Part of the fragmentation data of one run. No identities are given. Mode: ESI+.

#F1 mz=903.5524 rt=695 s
strong (>30%): 226.9517
medium (5-30%): 158.9600 227.9521 294.9342 362.9235 430.9119 498.9018 625.2313 625.2750 634.8710 702.8609 770.8531 838.8414 903.5614

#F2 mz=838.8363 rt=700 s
strong (>30%): 226.9513 566.8858
medium (5-30%): 125.8808 158.9609 294.9520 325.8827 362.9250 364.2147 430.9153 498.9037 634.8669 702.8695 702.9865 770.8490

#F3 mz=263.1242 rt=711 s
strong (>30%): 261.1293 263.1234
medium (5-30%): 210.8927
weak (<5%): 229.8515 243.0691 261.0148 261.0793

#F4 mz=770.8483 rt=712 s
strong (>30%): 226.9517 430.9131 498.8978
medium (5-30%): 90.9767 123.0624 158.9651 333.2379 345.1732 362.9280 535.1404 566.8944 634.8786 710.4659 767.7206

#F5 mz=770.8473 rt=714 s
strong (>30%): 158.9635 226.9520 430.9124 498.9039 566.8809
medium (5-30%): 90.9789 223.1016 227.9575 362.9221 434.8979 479.3707 523.3610 702.8600 770.8495

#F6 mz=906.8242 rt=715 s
strong (>30%): 226.9506
medium (5-30%): 158.9656 227.9556 270.9811 294.9367 362.9213 430.9139 498.9055 565.2379 634.8735 699.5652 702.8575 770.8511 902.6926

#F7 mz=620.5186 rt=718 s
strong (>30%): 581.4776 617.5040 620.5207
medium (5-30%): 207.0962 304.2657 305.2596 311.2927 351.2676 566.8929 577.4176 582.4790 583.4833 617.4357 618.5126

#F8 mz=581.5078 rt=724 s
strong (>30%): 158.9956 159.9910 226.9944 279.2463 292.3595 301.3517 380.9731 447.9816 536.6712 578.7286 579.5313 579.6202 579.7141 579.7730

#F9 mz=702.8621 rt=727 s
strong (>30%): 226.9501 362.9284 430.9130
medium (5-30%): 158.9644 245.2316 294.9362 463.2014 498.8982 566.8794 615.5564 698.9961 699.4592 699.6045 700.6098

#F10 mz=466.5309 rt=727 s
strong (>30%): 466.5358
medium (5-30%): 134.0896 151.0508 158.9770 163.9981 226.9527 254.0683 283.2761 328.9901 357.1573 362.9366 423.1503 449.3840 464.7492

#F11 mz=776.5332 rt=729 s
strong (>30%): 497.3082 498.3167 776.5319
medium (5-30%): 151.1460 158.9624 226.9520 263.1267 301.2156 382.3094 442.2394 497.0079 519.3044 774.5899 774.8625

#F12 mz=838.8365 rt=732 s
strong (>30%): 226.9516 430.9141 566.8910 634.8737
medium (5-30%): 158.9648 195.0960 227.9533 228.1814 352.2253 362.9239 567.8919 585.5579 702.8607 703.8602

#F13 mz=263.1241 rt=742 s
strong (>30%): 261.2577
medium (5-30%): 130.0467 229.9613 239.9624 242.9884 261.1511 261.2886

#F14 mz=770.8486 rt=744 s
strong (>30%): 227.0596 431.1182 499.1398 567.1607
medium (5-30%): 108.1325 159.0391 164.1074 235.2336 363.0970 635.1823 638.7175 703.2016 706.9710 707.9763

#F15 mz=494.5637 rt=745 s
strong (>30%): 227.0044 294.9983 363.0141 431.0220
medium (5-30%): 159.0039 190.9137 194.9561 204.1649 242.2980 266.9583 295.0324 303.3336 318.8973 451.9008

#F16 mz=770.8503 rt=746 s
strong (>30%): 227.0042 363.0134 499.0184
medium (5-30%): 108.1092 159.0042 160.0063 239.1133 431.0243 500.0193 567.0261 635.0407 704.7743 706.8046 768.7308

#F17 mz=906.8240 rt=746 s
strong (>30%): 227.0045 363.0152 635.0299
medium (5-30%): 228.0096 295.0107 431.0167 499.0179 567.0241 703.0374 771.0485 839.0359 839.6918 840.6919 904.7829

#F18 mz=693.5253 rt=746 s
strong (>30%): 111.1064 159.0007 227.0093 295.0188 305.2261 363.0000 420.9768 545.2499 566.0169 567.0308 626.5241 690.6813 690.9506 691.6326

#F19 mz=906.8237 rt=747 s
strong (>30%): 227.0056 363.0159
medium (5-30%): 159.0012 203.2394 431.0201 499.0190 567.0429 635.0244 686.5908 703.0365 771.0452 839.7051 903.7712 903.9152

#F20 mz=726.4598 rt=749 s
strong (>30%): 685.6063 686.6093
medium (5-30%): 687.6130
weak (<5%): 688.6146

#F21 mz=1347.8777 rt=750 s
strong (>30%): 685.4379 686.4410
medium (5-30%): 226.9498 687.4487 1347.8853
weak (<5%): 191.1379 430.9131 498.8911 566.8853 671.1693 685.3033 704.4388 973.7469 1178.7885

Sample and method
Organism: Cyanobacteria
Instrument: maXis
Preparation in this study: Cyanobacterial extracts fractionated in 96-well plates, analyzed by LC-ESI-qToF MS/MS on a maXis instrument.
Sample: method: LC-ESI-qToF MS/MS, maXis
Data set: Cyanobacteria
